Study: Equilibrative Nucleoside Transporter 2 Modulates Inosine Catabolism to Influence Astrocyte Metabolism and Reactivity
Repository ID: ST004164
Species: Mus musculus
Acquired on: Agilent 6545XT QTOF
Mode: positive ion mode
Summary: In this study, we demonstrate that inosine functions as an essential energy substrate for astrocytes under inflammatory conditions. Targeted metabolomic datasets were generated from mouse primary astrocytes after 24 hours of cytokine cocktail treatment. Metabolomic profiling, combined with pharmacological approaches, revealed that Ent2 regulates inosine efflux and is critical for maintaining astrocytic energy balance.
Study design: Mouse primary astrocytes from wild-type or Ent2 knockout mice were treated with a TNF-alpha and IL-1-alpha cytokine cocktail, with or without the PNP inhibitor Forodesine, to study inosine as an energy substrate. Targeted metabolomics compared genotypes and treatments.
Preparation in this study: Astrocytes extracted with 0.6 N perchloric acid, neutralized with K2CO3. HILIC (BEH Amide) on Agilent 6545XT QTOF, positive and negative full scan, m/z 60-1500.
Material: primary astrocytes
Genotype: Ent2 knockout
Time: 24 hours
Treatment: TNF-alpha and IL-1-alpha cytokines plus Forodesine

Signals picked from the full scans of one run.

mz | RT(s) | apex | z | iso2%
110.060 | 162 | 3.4e2 | - | -
125.060 | 162 | 3.4e2 | - | -
88.087 | 162 | 1.0e3 | - | -
123.055 | 162 | 1.0e3 | - | -
201.101 | 162 | 9.2e2 | - | -
130.086 | 162 | 6.9e2 | - | -
425.362 | 162 | 3.2e2 | - | -
104.071 | 163 | 1.4e3 | - | -
130.159 | 163 | 9.5e2 | - | -
223.977 | 163 | 9.2e2 | - | -
95.086 | 163 | 8.1e2 | - | -
128.071 | 163 | 6.6e2 | - | -
117.077 | 163 | 6.0e2 | - | -
127.075 | 163 | 4.5e2 | - | -
142.031 | 163 | 4.3e2 | - | -
112.076 | 163 | 3.8e2 | - | -
391.284 | 163 | 3.7e2 | - | -
157.086 | 163 | 3.3e2 | - | -
193.121 | 163 | 3.1e2 | - | -
222.113 | 163 | 8.1e2 | - | -
295.000 | 163 | 7.0e2 | - | -
242.132 | 163 | 6.6e2 | - | -
525.043 | 163 | 4.0e2 | - | -
154.086 | 163 | 3.2e2 | - | -
773.074 | 164 | 1.5e3 | - | -
185.128 | 164 | 9.0e2 | - | -
163.977 | 164 | 8.4e2 | - | -
91.054 | 164 | 8.3e2 | - | -
795.055 | 164 | 7.0e2 | - | -
127.025 | 164 | 6.8e2 | - | -
501.064 | 164 | 6.7e2 | - | -
670.041 | 164 | 4.4e2 | - | -
775.072 | 164 | 4.0e2 | - | -
358.049 | 164 | 3.7e2 | - | -
182.081 | 164 | 1.5e3 | - | -
398.032 | 164 | 1.3e3 | - | -
128.018 | 164 | 1.0e3 | - | -
109.064 | 164 | 7.3e2 | - | -
113.060 | 164 | 6.6e2 | - | -
376.050 | 164 | 4.0e2 | - | -
98.060 | 164 | 4.0e2 | - | -
171.150 | 164 | 3.7e2 | - | -
539.020 | 164 | 3.0e2 | - | -
81.913 | 164 | 2.7e2 | - | -
119.049 | 165 | 6.6e2 | - | -
169.086 | 165 | 6.3e2 | - | -
545.028 | 165 | 5.3e2 | - | -
183.102 | 165 | 3.8e2 | - | -
147.043 | 165 | 3.8e2 | - | -
103.086 | 165 | 1.6e3 | - | -
196.180 | 165 | 5.9e2 | - | -
234.127 | 165 | 5.6e2 | - | -
214.190 | 165 | 5.3e2 | - | -
95.049 | 165 | 4.9e2 | - | -
108.080 | 165 | 4.1e2 | - | -
817.036 | 165 | 2.8e2 | - | -
122.081 | 166 | 1.5e3 | - | -
420.014 | 166 | 1.2e3 | - | -
160.107 | 166 | 4.9e2 | - | -
147.077 | 166 | 4.7e2 | - | -
359.124 | 166 | 4.3e2 | - | -
330.195 | 166 | 3.7e2 | - | -
121.064 | 166 | 3.6e2 | - | -
80.050 | 166 | 3.4e2 | - | -
239.223 | 166 | 3.2e2 | - | -
567.009 | 166 | 2.9e2 | - | -
94.023 | 166 | 1.2e3 | - | -
263.167 | 166 | 9.8e2 | - | -
189.134 | 166 | 8.5e2 | - | -
342.236 | 166 | 4.7e2 | - | -
222.196 | 167 | 1.0e3 | - | -
153.138 | 167 | 1.0e3 | - | -
166.134 | 167 | 8.9e2 | - | -
148.097 | 167 | 3.0e2 | - | -
110.096 | 167 | 1.2e3 | - | -
55.054 | 167 | 6.7e2 | - | -
435.987 | 167 | 4.9e2 | - | -
174.160 | 167 | 4.9e2 | - | -
103.955 | 168 | 9.0e2 | - | -
70.065 | 168 | 8.7e2 | - | -
143.154 | 168 | 4.6e2 | - | -
230.157 | 168 | 4.5e2 | - | -
457.968 | 168 | 4.0e2 | - | -
98.071 | 168 | 3.6e2 | - | -
128.125 | 168 | 3.2e2 | - | -
267.236 | 168 | 3.2e2 | - | -
421.328 | 168 | 2.8e2 | - | -
172.144 | 168 | 9.5e2 | - | -
208.180 | 168 | 8.7e2 | - | -
441.995 | 168 | 6.0e2 | - | -
276.100 | 168 | 4.2e2 | - | -
186.122 | 168 | 3.7e2 | - | -
127.086 | 168 | 3.3e2 | - | -
113.115 | 168 | 3.0e2 | - | -
201.159 | 169 | 8.4e2 | - | -
110.071 | 169 | 8.1e2 | - | -
140.119 | 169 | 7.5e2 | - | -
463.978 | 169 | 5.2e2 | - | -
157.169 | 169 | 5.0e2 | - | -
105.954 | 169 | 4.1e2 | - | -
316.981 | 169 | 1.2e3 | - | -
148.133 | 169 | 7.7e2 | - | -
180.102 | 169 | 3.6e2 | - | -
288.288 | 169 | 3.4e2 | - | -
184.144 | 170 | 4.0e2 | - | -
195.121 | 170 | 3.3e2 | - | -
262.165 | 174 | 5.4e2 | - | -
241.154 | 175 | 1.1e3 | - | -
128.953 | 175 | 8.2e2 | - | -
342.232 | 175 | 5.6e2 | - | -
138.055 | 175 | 1.5e3 | - | -
182.082 | 175 | 1.1e3 | - | -
332.956 | 175 | 6.8e2 | - | -
143.018 | 175 | 4.2e2 | - | -
77.038 | 176 | 4.4e2 | - | -
200.095 | 176 | 1.3e3 | - | -
165.054 | 176 | 1.1e3 | - | -
123.044 | 176 | 6.3e2 | - | -
91.054 | 176 | 4.9e2 | - | -
119.049 | 176 | 3.4e2 | - | -
156.113 | 176 | 3.2e2 | - | -
74.096 | 176 | 3.1e2 | - | -
158.996 | 177 | 3.8e2 | - | -
104.082 | 177 | 1.3e3 | - | -
144.102 | 177 | 1.2e3 | - | -
152.070 | 177 | 4.3e2 | - | -
479.951 | 177 | 4.2e2 | - | -
122.096 | 177 | 4.2e2 | - | -
153.091 | 177 | 3.1e2 | - | -
399.346 | 177 | 2.9e2 | - | -
169.087 | 177 | 2.9e2 | - | -
237.194 | 177 | 2.7e2 | - | -
124.087 | 177 | 2.7e2 | - | -
145.050 | 178 | 1.6e3 | - | -
227.187 | 178 | 1.2e3 | - | -
139.051 | 178 | 5.4e2 | - | -
463.978 | 178 | 5.1e2 | - | -
116.126 | 178 | 4.3e2 | - | -
115.076 | 178 | 4.1e2 | - | -
223.977 | 178 | 4.1e2 | - | -
189.018 | 178 | 3.5e2 | - | -
375.098 | 178 | 2.5e2 | - | -
122.081 | 178 | 1.1e3 | - | -
420.013 | 178 | 9.4e2 | - | -
201.101 | 178 | 6.1e2 | - | -
171.982 | 178 | 3.4e2 | - | -
168.043 | 178 | 2.8e2 | - | -
73.085 | 179 | 1.4e3 | - | -
104.071 | 179 | 1.0e3 | - | -
262.122 | 179 | 4.5e2 | - | -
127.074 | 179 | 4.2e2 | - | -
108.081 | 179 | 3.5e2 | - | -
81.913 | 179 | 3.4e2 | - | -
567.009 | 179 | 3.0e2 | - | -
230.187 | 179 | 2.9e2 | - | -
83.911 | 179 | 1.3e3 | - | -
359.124 | 179 | 5.4e2 | - | -
361.190 | 179 | 5.3e2 | - | -
441.995 | 179 | 4.9e2 | - | -
56.049 | 179 | 4.5e2 | - | -
167.107 | 179 | 4.1e2 | - | -
101.060 | 179 | 3.5e2 | - | -
457.966 | 179 | 3.5e2 | - | -
82.914 | 179 | 3.4e2 | - | -
128.070 | 179 | 3.3e2 | - | -
107.086 | 179 | 2.9e2 | - | -
134.026 | 179 | 2.5e2 | - | -
294.999 | 180 | 6.5e2 | - | -
162.113 | 180 | 4.0e2 | - | -
113.060 | 180 | 3.9e2 | - | -
296.243 | 180 | 3.3e2 | - | -
271.158 | 180 | 1.3e3 | - | -
288.983 | 180 | 5.2e2 | - | -
210.196 | 180 | 5.1e2 | - | -
106.087 | 180 | 4.4e2 | - | -
124.076 | 180 | 3.2e2 | - | -
817.037 | 180 | 3.0e2 | - | -
120.102 | 181 | 1.4e3 | - | -
277.062 | 181 | 1.3e3 | - | -
670.041 | 181 | 6.7e2 | - | -
435.984 | 181 | 5.5e2 | - | -
811.028 | 181 | 2.9e2 | - | -
795.056 | 181 | 8.7e2 | - | -
413.999 | 181 | 6.0e2 | - | -
163.973 | 182 | 1.3e3 | - | -
648.059 | 182 | 8.8e2 | - | -
273.017 | 182 | 8.5e2 | - | -
376.050 | 182 | 1.2e3 | - | -
751.092 | 182 | 6.6e2 | - | -
876.106 | 182 | 6.2e2 | - | -
1023.101 | 182 | 5.4e2 | - | -
503.061 | 182 | 5.2e2 | - | -
539.020 | 183 | 4.9e2 | - | -
585.555 | 183 | 4.1e2 | - | -
150.000 | 183 | 3.1e2 | - | -
186.160 | 184 | 9.4e2 | - | -
85.910 | 184 | 5.3e2 | - | -
131.118 | 184 | 1.5e3 | - | -
545.028 | 184 | 6.7e2 | - | -
59.061 | 185 | 1.5e3 | - | -
332.956 | 185 | 4.6e2 | - | -
457.967 | 185 | 3.1e2 | - | -
185.960 | 185 | 1.5e3 | - | -
112.076 | 185 | 1.4e3 | - | -
123.055 | 185 | 1.4e3 | - | -
248.149 | 185 | 1.0e3 | - | -
463.978 | 185 | 5.2e2 | - | -
328.223 | 185 | 3.1e2 | - | -
183.059 | 185 | 2.9e2 | - | -
95.061 | 186 | 6.3e2 | - | -
163.969 | 186 | 5.3e2 | - | -
99.099 | 186 | 8.3e2 | - | -
172.181 | 186 | 7.1e2 | - | -
129.102 | 186 | 5.2e2 | - | -
111.055 | 186 | 4.0e2 | - | -
239.223 | 186 | 3.8e2 | - | -
330.232 | 186 | 2.9e2 | - | -
90.091 | 187 | 1.0e3 | - | -
157.169 | 187 | 6.2e2 | - | -
93.057 | 187 | 5.7e2 | - | -
184.180 | 187 | 4.3e2 | - | -
84.996 | 187 | 4.3e2 | - | -
143.019 | 187 | 4.1e2 | - | -
202.101 | 187 | 3.8e2 | - | -
113.060 | 187 | 3.6e2 | - | -
92.050 | 187 | 1.4e3 | - | -
124.025 | 187 | 1.1e3 | - | -
261.174 | 187 | 6.0e2 | - | -
102.091 | 187 | 6.0e2 | - | -
100.076 | 187 | 5.5e2 | - | -
158.997 | 187 | 5.3e2 | - | -
78.034 | 187 | 4.5e2 | - | -
169.086 | 187 | 3.8e2 | - | -
304.169 | 187 | 3.7e2 | - | -
82.998 | 188 | 1.6e3 | - | -
175.102 | 188 | 5.8e2 | - | -
82.914 | 188 | 2.4e2 | - | -
225.132 | 188 | 6.7e2 | - | -
125.107 | 189 | 1.5e3 | - | -
142.142 | 189 | 7.3e2 | - | -
113.071 | 189 | 6.4e2 | - | -
101.060 | 189 | 4.6e2 | - | -
149.024 | 189 | 3.5e2 | - | -
186.197 | 189 | 3.0e2 | - | -
101.008 | 189 | 4.6e2 | - | -
77.038 | 189 | 3.5e2 | - | -
169.133 | 189 | 3.0e2 | - | -
103.955 | 190 | 1.2e3 | - | -
110.071 | 190 | 7.2e2 | - | -
198.087 | 190 | 4.6e2 | - | -
217.118 | 190 | 4.5e2 | - | -
108.080 | 190 | 4.4e2 | - | -
217.230 | 190 | 3.4e2 | - | -
205.060 | 190 | 3.0e2 | - | -
81.913 | 190 | 2.9e2 | - | -
204.131 | 190 | 6.7e2 | - | -
93.070 | 190 | 6.3e2 | - | -
81.070 | 190 | 5.8e2 | - | -
95.086 | 190 | 5.5e2 | - | -
152.071 | 190 | 4.5e2 | - | -
121.102 | 190 | 4.4e2 | - | -
296.243 | 190 | 4.3e2 | - | -
229.155 | 190 | 4.3e2 | - | -
156.077 | 190 | 3.8e2 | - | -
330.232 | 190 | 3.7e2 | - | -
292.125 | 190 | 3.6e2 | - | -
101.071 | 190 | 3.3e2 | - | -
186.113 | 190 | 3.0e2 | - | -
97.065 | 191 | 8.8e2 | - | -
167.107 | 191 | 6.4e2 | - | -
202.180 | 191 | 6.0e2 | - | -
153.138 | 191 | 5.7e2 | - | -
105.954 | 191 | 4.7e2 | - | -
189.087 | 191 | 4.5e2 | - | -
115.076 | 191 | 3.9e2 | - | -
122.096 | 191 | 3.8e2 | - | -
79.054 | 191 | 3.6e2 | - | -
180.979 | 191 | 3.1e2 | - | -
103.086 | 191 | 8.0e2 | - | -
147.077 | 191 | 6.9e2 | - | -
109.076 | 191 | 6.2e2 | - | -
223.977 | 191 | 6.2e2 | - | -
139.051 | 191 | 5.0e2 | - | -
129.066 | 191 | 3.9e2 | - | -
234.917 | 191 | 3.3e2 | - | -
421.328 | 191 | 2.8e2 | - | -
83.060 | 192 | 1.4e3 | - | -
160.042 | 192 | 7.8e2 | - | -
262.981 | 192 | 4.9e2 | - | -
109.064 | 192 | 3.5e2 | - | -
82.914 | 192 | 3.1e2 | - | -
107.086 | 192 | 2.8e2 | - | -
335.106 | 192 | 1.6e3 | - | -
82.065 | 192 | 1.5e3 | - | -
97.076 | 192 | 1.5e3 | - | -
201.102 | 192 | 5.5e2 | - | -
114.066 | 192 | 4.7e2 | - | -
128.071 | 192 | 4.7e2 | - | -
127.075 | 192 | 4.2e2 | - | -
91.054 | 192 | 4.1e2 | - | -
156.149 | 192 | 3.8e2 | - | -
174.088 | 192 | 3.2e2 | - | -
78.984 | 192 | 3.0e2 | - | -
199.197 | 192 | 2.6e2 | - | -
187.108 | 193 | 9.0e2 | - | -
123.081 | 193 | 8.1e2 | - | -
139.076 | 193 | 6.4e2 | - | -
99.044 | 193 | 5.0e2 | - | -
399.346 | 193 | 4.5e2 | - | -
109.101 | 193 | 3.9e2 | - | -
245.160 | 193 | 3.6e2 | - | -
153.091 | 193 | 3.6e2 | - | -
250.891 | 193 | 3.4e2 | - | -
183.103 | 193 | 2.8e2 | - | -
194.117 | 193 | 1.0e3 | - | -
267.108 | 193 | 1.0e3 | - | -
75.092 | 193 | 1.0e3 | - | -
268.091 | 193 | 8.2e2 | - | -
236.149 | 193 | 8.0e2 | - | -
113.060 | 193 | 5.2e2 | - | -
125.071 | 193 | 4.7e2 | - | -
484.158 | 193 | 3.9e2 | - | -
136.062 | 193 | 3.8e2 | - | -
246.108 | 194 | 1.1e3 | - | -
169.096 | 194 | 7.4e2 | - | -
143.154 | 194 | 7.2e2 | - | -
55.054 | 194 | 6.3e2 | - | -
244.158 | 194 | 4.7e2 | - | -
200.139 | 194 | 4.3e2 | - | -
229.082 | 194 | 3.6e2 | - | -
229.230 | 194 | 2.5e2 | - | -
96.080 | 194 | 9.0e2 | - | -
100.040 | 194 | 8.1e2 | - | -
222.113 | 194 | 6.7e2 | - | -
320.164 | 194 | 3.2e2 | - | -
124.087 | 195 | 5.6e2 | - | -
316.785 | 196 | 1.3e3 | - | -
372.751 | 196 | 1.0e3 | - | -
414.761 | 197 | 8.4e2 | - | -
468.729 | 197 | 6.2e2 | - | -
608.717 | 197 | 1.6e3 | - | -
428.794 | 197 | 1.4e3 | - | -
610.715 | 197 | 1.0e3 | - | -
180.872 | 197 | 9.3e2 | - | -
191.982 | 197 | 9.2e2 | - | -
528.769 | 197 | 8.5e2 | - | -
512.737 | 197 | 8.0e2 | - | -
430.793 | 197 | 6.2e2 | - | -
332.817 | 197 | 5.6e2 | - | -
374.827 | 198 | 1.6e3 | - | -
472.803 | 198 | 1.3e3 | - | -
706.693 | 198 | 1.2e3 | 1 | 99
624.747 | 198 | 1.1e3 | - | -
316.919 | 198 | 7.5e2 | - | -
722.724 | 198 | 6.9e2 | - | -
756.680 | 198 | 6.5e2 | - | -
626.745 | 198 | 5.9e2 | - | -
572.777 | 198 | 4.8e2 | - | -
194.905 | 198 | 4.4e2 | - | -
724.722 | 198 | 4.2e2 | - | -
388.859 | 198 | 3.5e2 | - | -
512.873 | 198 | 3.2e2 | - | -
804.669 | 198 | 1.5e3 | 1 | 99
584.813 | 198 | 1.3e3 | - | -
1100.596 | 198 | 1.2e3 | 1 | 55
904.641 | 198 | 1.1e3 | 1 | -
902.646 | 198 | 8.0e2 | 1 | -
488.835 | 198 | 7.9e2 | - | -
292.881 | 198 | 7.8e2 | - | -
1098.599 | 198 | 7.3e2 | 1 | -
586.811 | 198 | 6.9e2 | - | -
785.701 | 198 | 5.7e2 | 1 | -
757.679 | 198 | 5.4e2 | - | -
1000.623 | 198 | 5.2e2 | 1 | -
736.713 | 198 | 5.1e2 | - | -
855.654 | 198 | 5.1e2 | - | -
854.656 | 198 | 4.3e2 | - | -
755.680 | 198 | 3.9e2 | - | -
474.801 | 198 | 3.0e2 | - | -
610.849 | 198 | 2.6e2 | - | -
768.728 | 199 | 9.0e2 | - | -
1002.619 | 199 | 8.0e2 | - | -
883.678 | 199 | 6.6e2 | 1 | -
834.689 | 199 | 6.2e2 | 1 | -
933.664 | 199 | 5.6e2 | - | -
932.666 | 199 | 5.5e2 | - | -
953.630 | 199 | 4.9e2 | - | -
952.632 | 199 | 4.4e2 | - | -
918.676 | 199 | 4.1e2 | - | -
1198.572 | 199 | 3.8e2 | - | -
964.681 | 199 | 1.1e3 | - | -
784.703 | 199 | 4.5e2 | - | -
814.720 | 199 | 4.1e2 | - | -
1128.621 | 199 | 4.0e2 | 1 | -
1079.631 | 199 | 3.6e2 | 1 | -
1030.642 | 199 | 3.6e2 | - | -
931.667 | 199 | 3.4e2 | - | -
980.655 | 199 | 3.3e2 | - | -
912.698 | 200 | 6.9e2 | 1 | -
866.707 | 200 | 6.5e2 | - | -
